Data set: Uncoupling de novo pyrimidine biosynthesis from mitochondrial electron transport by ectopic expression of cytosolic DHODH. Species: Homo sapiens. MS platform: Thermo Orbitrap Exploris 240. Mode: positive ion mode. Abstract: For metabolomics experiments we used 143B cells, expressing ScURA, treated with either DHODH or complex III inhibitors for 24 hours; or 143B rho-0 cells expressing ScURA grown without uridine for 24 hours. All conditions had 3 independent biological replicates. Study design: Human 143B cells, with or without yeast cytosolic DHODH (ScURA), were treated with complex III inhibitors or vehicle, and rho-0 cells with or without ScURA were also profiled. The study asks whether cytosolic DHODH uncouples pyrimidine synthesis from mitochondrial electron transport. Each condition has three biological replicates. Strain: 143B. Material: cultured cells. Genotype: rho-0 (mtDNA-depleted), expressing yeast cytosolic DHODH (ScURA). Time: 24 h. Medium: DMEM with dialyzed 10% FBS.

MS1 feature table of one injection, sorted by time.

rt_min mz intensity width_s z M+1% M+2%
5.63 762.592 1.2e5 18 - - -
5.63 260.197 1.0e5 17 - - -
5.63 62.098 9.7e4 10 - - -
5.63 196.126 7.8e4 30 - - -
5.63 315.301 6.6e4 20 - - -
5.63 430.255 6.5e4 21 - - -
5.64 81.134 3.6e5 14 - - -
5.64 273.048 1.0e5 14 - - -
5.66 125.130 7.4e5 10 - - -
5.66 364.268 3.9e5 16 - - -
5.66 127.134 1.6e5 11 - - -
5.66 219.117 8.3e4 38 - - -
5.66 419.336 7.5e4 15 - - -
5.67 151.096 3.9e5 79 - - -
5.67 212.102 1.2e5 12 - - -
5.69 216.030 1.9e5 20 - - -
5.69 170.100 1.4e5 15 - - -
5.69 223.075 1.0e5 12 - - -
5.69 337.983 8.3e4 20 - - -
5.71 118.089 7.0e5 9 - - -
5.71 195.088 2.2e5 30 - - -
5.71 118.089 2.2e5 4 - - -
5.71 248.124 1.1e5 30 - - -
5.71 126.141 8.6e4 14 - - -
5.71 89.107 8.3e4 26 - - -
5.72 327.192 7.5e5 18 - - -
5.72 126.140 2.0e5 12 1 17 -
5.72 274.184 1.3e5 19 - - -
5.72 281.134 1.0e5 41 - - -
5.72 365.272 7.0e4 15 - - -
5.74 288.203 2.7e5 19 - - -
5.74 297.166 9.8e4 11 - - -
5.74 124.897 9.6e4 11 - - -
5.74 335.985 8.7e4 19 - - -
5.75 147.076 2.9e5 16 - - -
5.75 126.895 6.6e4 29 - - -
5.78 103.087 7.0e5 4 - - -
5.78 101.071 2.0e5 4 - - -
5.80 314.217 7.2e4 93 - - -
5.81 195.123 6.3e5 20 - - -
5.81 130.086 6.0e5 17 1 8 -
5.81 177.610 1.1e5 12 - - -
5.81 163.054 6.3e4 12 - - -
5.86 160.108 8.2e5 5 - - -
5.86 117.068 3.1e5 6 - - -
5.86 301.176 2.0e5 13 - - -
5.86 282.120 1.9e5 15 1 21 -
5.91 118.075 5.2e5 15 - - -
5.91 116.075 2.1e5 14 - - -
5.91 116.063 1.1e5 6 - - -
5.91 116.077 1.1e5 12 - - -
5.91 253.116 8.6e4 7 - - -
5.91 343.187 6.3e4 19 - - -
5.92 160.108 1.1e6 7 1 9 -
5.92 116.068 7.5e5 11 - - -
5.94 130.159 4.4e5 9 - - -
5.94 160.034 2.5e5 12 - - -
5.94 146.165 2.0e5 52 - - -
5.94 205.118 9.2e4 32 - - -
5.94 171.076 8.7e4 10 - - -
5.94 154.026 6.5e4 11 - - -
5.94 226.928 6.3e4 11 - - -
5.95 354.202 3.3e5 16 - - -
5.95 138.053 3.0e5 9 - - -
5.95 309.148 2.2e5 13 - - -
5.97 371.123 6.8e4 8 - - -
5.98 303.192 2.1e5 9 - - -
5.98 423.183 9.3e4 83 - - -
6.00 116.076 1.8e5 6 - - -
6.01 190.107 1.1e6 5 - - -
6.01 130.159 6.0e5 14 - - -
6.01 195.123 5.5e5 5 - - -
6.01 177.043 3.2e5 5 - - -
6.01 174.149 1.8e5 15 - - -
6.01 166.072 1.0e5 11 - - -
6.01 116.088 8.7e4 11 - - -
6.03 218.114 8.5e5 41 - - -
6.03 151.096 3.8e5 15 - - -
6.03 292.036 2.7e5 17 - - -
6.03 113.107 1.1e5 40 - - -
6.03 116.053 9.6e4 7 - - -
6.03 349.995 8.1e4 16 - - -
6.03 400.115 8.0e4 8 - - -
6.03 211.105 7.5e4 7 - - -
6.03 351.991 6.7e4 17 - - -
6.05 116.074 4.2e5 14 - - -
6.05 260.149 2.6e5 7 - - -
6.05 716.026 9.7e4 12 - - -
6.05 343.006 9.6e4 41 - - -
6.05 294.033 8.0e4 18 - - -
6.05 345.003 7.4e4 28 - - -
6.06 378.133 1.9e5 9 - - -
6.06 161.092 1.4e5 20 - - -
6.08 284.099 2.3e5 10 - - -
6.08 354.036 1.3e5 33 - - -
6.08 82.945 8.8e4 36 - - -
6.08 425.265 7.2e4 10 - - -
6.08 144.102 6.3e4 16 - - -
6.08 167.154 6.3e4 27 - - -
6.09 420.213 1.7e5 11 - - -
6.09 176.038 9.5e4 11 - - -
6.09 680.481 7.1e4 63 - - -
6.09 222.097 7.0e4 7 - - -
6.11 190.107 1.1e6 7 - - -
6.11 194.048 8.2e5 11 1 6 -
6.11 189.123 5.1e5 14 1 9 -
6.11 220.118 2.3e5 4 - - -
6.11 255.134 2.1e5 8 - - -
6.11 181.999 6.6e4 14 - - -
6.12 182.075 7.8e4 6 - - -
6.14 364.118 2.8e5 8 - - -
6.14 224.059 2.0e5 18 - - -
6.14 164.930 9.3e4 24 - - -
6.14 245.194 7.5e4 5 - - -
6.14 131.162 6.4e4 20 - - -
6.15 228.159 1.1e5 12 - - -
6.15 245.178 7.9e4 8 - - -
6.15 243.098 7.2e4 15 - - -
6.17 179.041 7.7e5 9 - - -
6.17 195.123 6.2e5 9 - - -
6.17 385.233 1.5e5 13 - - -
6.17 786.165 1.3e5 13 - - -
6.17 274.165 7.1e4 13 - - -
6.17 176.971 6.5e4 12 - - -
6.18 277.176 5.1e5 15 1 16 -
6.18 263.160 2.4e5 9 - - -
6.18 457.112 1.1e5 7 - - -
6.18 246.183 8.4e4 18 - - -
6.18 226.107 7.4e4 36 - - -
6.18 267.196 7.1e4 74 - - -
6.20 329.171 2.3e5 12 - - -
6.20 244.118 1.1e5 23 - - -
6.20 280.154 9.8e4 6 - - -
6.20 288.192 8.7e4 8 - - -
6.20 298.140 8.5e4 16 - - -
6.20 386.238 7.2e4 5 - - -
6.20 875.073 6.6e4 9 - - -
6.20 433.234 6.6e4 8 - - -
6.22 181.038 3.3e5 10 - - -
6.22 142.948 1.2e5 22 - - -
6.23 243.134 6.5e5 9 1 18 -
6.23 231.134 2.4e5 8 - - -
6.23 220.935 1.2e5 34 - - -
6.23 437.133 7.9e4 15 - - -
6.23 213.123 7.2e4 8 - - -
6.23 349.994 7.1e4 10 - - -
6.23 230.047 6.9e4 5 - - -
6.25 122.076 4.0e5 11 - - -
6.25 242.102 3.4e5 7 - - -
6.25 80.948 1.9e5 33 - - -
6.25 442.291 1.7e5 11 - - -
6.25 224.092 1.5e5 12 - - -
6.25 284.004 1.3e5 19 - - -
6.25 193.144 7.3e4 41 - - -
6.25 245.150 6.9e4 22 - - -
6.25 408.238 6.4e4 8 - - -
6.26 198.953 1.6e5 41 - - -
6.26 226.926 1.4e5 22 - - -
6.26 199.108 9.0e4 17 - - -
6.26 335.181 7.1e4 8 - - -
6.26 107.070 6.9e4 40 - - -
6.26 230.102 6.8e4 10 - - -
6.28 122.078 6.2e5 13 - - -
6.28 315.159 2.7e5 9 - - -
6.28 273.123 2.7e5 7 - - -
6.28 122.075 2.5e5 11 - - -
6.28 87.044 1.6e5 20 - - -
6.28 342.212 7.2e4 32 - - -
6.28 394.317 6.8e4 60 - - -
6.28 399.213 6.6e4 12 - - -
6.29 144.063 4.1e5 10 - - -
6.29 250.145 1.8e5 8 - - -
6.29 198.089 1.6e5 7 - - -
6.29 173.128 1.3e5 10 - - -
6.29 237.196 9.0e4 50 - - -
6.29 239.201 7.7e4 30 - - -
6.31 220.118 6.0e5 4 - - -
6.31 251.141 5.3e5 12 - - -
6.31 245.113 1.7e5 11 - - -
6.31 369.202 1.6e5 8 - - -
6.31 74.060 1.3e5 25 - - -
6.31 411.249 1.2e5 10 - - -
6.31 200.059 1.1e5 9 - - -
6.31 346.004 1.1e5 16 - - -
6.31 341.963 9.7e4 16 - - -
6.31 114.055 9.3e4 26 - - -
6.31 252.123 9.0e4 8 - - -
6.31 343.234 8.0e4 17 - - -
6.31 285.145 7.6e4 39 - - -
6.31 355.187 7.4e4 9 - - -
6.31 167.107 7.3e4 32 - - -
6.31 195.138 7.0e4 100 - - -
6.31 260.197 6.9e4 9 - - -
6.31 269.113 6.5e4 12 - - -
6.31 360.213 6.5e4 11 - - -
6.32 213.149 7.8e4 39 - - -
6.32 185.128 7.2e4 43 - - -
6.32 240.152 7.0e4 79 - - -
6.34 122.079 1.1e6 15 - - -
6.34 195.123 7.1e5 11 - - -
6.34 132.066 4.3e5 7 - - -
6.34 90.055 3.2e5 13 - - -
6.34 214.099 2.8e5 39 - - -
6.34 212.089 2.5e5 21 - - -
6.34 317.207 2.0e5 7 - - -
6.34 246.134 1.6e5 9 - - -
6.34 267.119 1.2e5 9 - - -
6.34 241.216 1.2e5 22 - - -
6.34 182.073 9.0e4 12 - - -
6.34 281.091 8.6e4 6 - - -
6.34 334.167 6.4e4 12 - - -
6.36 122.084 1.1e6 7 - - -
6.36 123.078 7.5e5 12 - - -
6.36 122.086 3.9e5 5 - - -
6.36 182.086 2.3e5 21 - - -
6.36 212.102 2.0e5 21 - - -
6.36 122.089 1.8e5 12 - - -
6.36 118.123 1.3e5 11 - - -
6.36 128.071 1.0e5 16 - - -
6.36 363.155 8.0e4 17 - - -
6.36 267.232 6.4e4 12 - - -
6.37 164.092 2.5e5 52 - - -
6.37 230.114 1.7e5 13 - - -
6.37 213.092 1.1e5 32 - - -
6.37 454.291 8.6e4 16 - - -
6.37 180.087 8.5e4 11 - - -
6.37 871.078 8.1e4 21 - - -
6.37 289.237 7.0e4 100 - - -
6.37 178.041 6.8e4 14 - - -
6.39 226.045 8.1e5 19 1 11 -
6.39 123.044 6.1e5 20 1 10 -
6.39 147.044 6.0e5 17 - - -
6.39 146.118 3.4e5 12 - - -
6.39 213.095 3.1e5 31 - - -
6.39 79.230 2.6e5 11 - - -
6.39 429.101 1.9e5 9 - - -
6.39 297.243 1.4e5 7 - - -
6.39 185.056 9.3e4 6 - - -
6.39 297.145 7.2e4 7 - - -
6.39 372.223 7.1e4 25 - - -
6.39 302.207 6.9e4 14 - - -
6.39 244.658 6.7e4 7 - - -
6.39 160.097 6.6e4 9 - - -
6.40 119.049 3.6e5 20 - - -
6.40 267.144 9.1e4 40 - - -
6.40 487.060 6.6e4 14 - - -
6.42 182.077 2.9e5 7 - - -
6.42 204.063 2.3e5 10 - - -
6.42 249.108 1.9e5 8 - - -
6.42 223.108 9.4e4 19 - - -
6.42 199.169 9.0e4 61 - - -
6.42 188.035 7.4e4 14 - - -
6.42 242.019 7.1e4 17 - - -
6.42 206.081 6.7e4 15 - - -
6.42 296.149 6.5e4 6 - - -
6.43 122.085 5.1e5 12 - - -
6.43 212.101 3.4e5 28 - - -
6.43 79.452 2.4e5 11 - - -
6.43 182.087 2.2e5 8 - - -
6.43 212.103 1.9e5 6 - - -
6.43 182.089 1.3e5 9 - - -
6.43 315.155 8.6e4 9 - - -
6.43 342.212 6.5e4 38 - - -
6.45 195.123 7.5e5 38 - - -
6.45 183.035 1.6e5 15 - - -
6.45 78.786 1.3e5 11 - - -
6.45 148.047 7.8e4 21 - - -
6.45 549.064 7.7e4 15 - - -
6.45 204.098 7.4e4 9 - - -
6.45 186.076 7.4e4 20 - - -
6.45 88.064 6.7e4 17 - - -
6.46 247.129 3.8e5 9 - - -
6.46 201.087 1.9e5 11 - - -
6.46 254.124 1.8e5 37 - - -
6.46 274.187 7.8e4 20 - - -
6.46 366.133 7.6e4 25 - - -
6.46 119.070 7.3e4 71 - - -
6.46 163.071 6.4e4 7 - - -
6.48 79.008 3.1e5 12 - - -
6.48 609.057 1.5e5 15 - - -
6.48 149.027 9.0e4 6 - - -
6.49 339.048 3.1e5 15 - - -
6.49 605.063 2.4e5 12 - - -
6.49 606.062 1.9e5 16 - - -
6.49 658.067 1.8e5 17 - - -
6.49 230.047 1.4e5 14 - - -
6.49 876.071 1.1e5 14 - - -
6.49 213.016 9.6e4 5 - - -
6.49 270.191 7.2e4 15 - - -
6.49 397.045 6.9e4 13 - - -
6.49 363.553 6.7e4 8 - - -
6.49 150.113 6.7e4 35 - - -
6.51 393.051 3.8e5 14 - - -
6.51 344.041 3.1e5 18 - - -
6.51 417.555 1.6e5 13 - - -
6.51 341.045 1.5e5 21 - - -
6.51 389.057 1.4e5 21 - - -
6.51 198.124 1.3e5 12 - - -
6.51 656.070 1.1e5 9 - - -
6.51 872.077 1.0e5 15 - - -
6.51 473.554 7.5e4 5 - - -
6.51 313.546 7.1e4 8 - - -
6.53 721.055 5.6e5 17 - - -
6.53 554.057 4.6e5 14 1 56 41
6.53 289.041 4.5e5 14 - - -
6.53 550.063 2.3e5 10 - - -
6.53 204.087 2.0e5 13 - - -
6.53 662.061 1.6e5 16 - - -
6.53 723.053 1.4e5 20 - - -
6.53 337.051 1.3e5 12 - - -
6.53 421.549 1.3e5 6 - - -
6.53 312.547 1.2e5 13 - - -
6.53 364.552 1.1e5 11 - - -
6.53 234.041 9.6e4 16 - - -
6.53 664.058 7.2e4 20 - - -
6.54 181.038 1.0e6 7 - - -
6.54 707.076 9.7e5 16 - - -
6.54 446.054 9.4e5 18 1 26 63
6.54 444.057 7.7e5 19 1 37 -
6.54 552.060 6.3e5 16 - - -
6.54 553.059 4.9e5 15 - - -
6.54 79.230 4.3e5 11 - - -
6.54 499.057 3.6e5 16 - - -
6.54 79.008 3.6e5 6 - - -
6.54 391.054 3.6e5 17 - - -
6.54 79.452 3.4e5 8 - - -
6.54 607.060 3.2e5 10 1 50 -
6.54 497.060 2.9e5 16 - - -
6.54 418.554 2.8e5 11 - - -
6.54 501.054 2.8e5 15 - - -
6.54 450.048 2.5e5 14 - - -
6.54 442.060 2.4e5 16 1 40 -
6.54 420.551 2.0e5 9 - - -
6.54 395.048 2.0e5 16 - - -
6.54 79.674 1.9e5 14 - - -
6.54 232.044 1.9e5 15 - - -
6.54 220.118 1.7e5 7 - - -
6.54 78.786 1.6e5 8 - - -
6.54 365.550 1.5e5 5 - - -
6.54 311.548 1.4e5 10 - - -
6.54 503.051 1.2e5 16 - - -
6.54 873.075 1.2e5 15 1 84 96
6.54 603.066 1.1e5 8 - - -
6.54 392.052 1.0e5 7 - - -
6.54 604.065 9.9e4 20 - - -
6.54 366.549 9.0e4 14 - - -
6.54 416.557 8.1e4 9 - - -
6.54 79.896 7.3e4 16 - - -
6.54 472.555 7.3e4 17 - - -
6.54 452.045 7.2e4 14 - - -
6.56 551.062 4.0e5 9 - - -
6.56 419.552 2.9e5 13 - - -
6.56 660.064 1.9e5 20 - - -
6.56 299.258 1.2e5 56 - - -
6.56 495.063 1.1e5 15 - - -
6.56 310.550 9.3e4 10 - - -
6.56 253.216 9.0e4 27 - - -
6.56 291.038 8.2e4 15 - - -
6.56 229.144 6.5e4 14 - - -
6.57 176.971 2.4e5 9 - - -
6.57 449.049 9.5e4 16 - - -
6.59 173.021 1.9e5 6 - - -
6.60 287.160 2.1e5 12 - - -
6.60 254.069 1.8e5 5 - - -
6.60 289.049 1.4e5 7 - - -
6.60 371.113 1.3e5 7 - - -
6.60 214.107 1.1e5 11 - - -
6.60 292.116 8.3e4 4 - - -
6.60 234.108 7.1e4 14 - - -
6.60 357.202 6.9e4 20 - - -
6.62 235.093 9.2e5 6 - - -
6.62 269.040 6.3e5 5 - - -
6.62 275.135 5.7e5 12 1 10 -
6.62 224.113 4.2e5 34 1 9 -
6.62 344.091 4.1e5 7 1 14 -
6.62 232.118 3.8e5 18 - - -
6.62 291.022 2.6e5 4 - - -
6.62 271.227 2.4e5 45 - - -
6.62 246.170 2.4e5 11 - - -
6.62 380.112 2.1e5 7 - - -
6.62 210.097 2.1e5 7 - - -
6.62 76.039 1.8e5 6 - - -
6.62 212.089 1.6e5 14 - - -
6.62 225.123 1.3e5 16 - - -
6.62 272.134 1.1e5 13 - - -
6.62 193.082 1.1e5 6 - - -
6.62 718.023 1.0e5 42 - - -
6.62 211.071 9.5e4 7 - - -
6.62 720.020 9.5e4 42 - - -
6.62 244.118 9.0e4 37 - - -
6.62 192.087 8.7e4 29 - - -
6.62 294.130 8.1e4 5 - - -
6.62 196.060 7.8e4 11 - - -
6.62 257.124 7.4e4 19 - - -
6.63 273.108 2.0e5 6 - - -
6.63 261.145 1.7e5 17 - - -
6.63 370.198 1.2e5 7 - - -
6.63 311.145 1.2e5 6 - - -
6.63 255.108 9.0e4 14 - - -
6.63 251.124 9.0e4 9 - - -
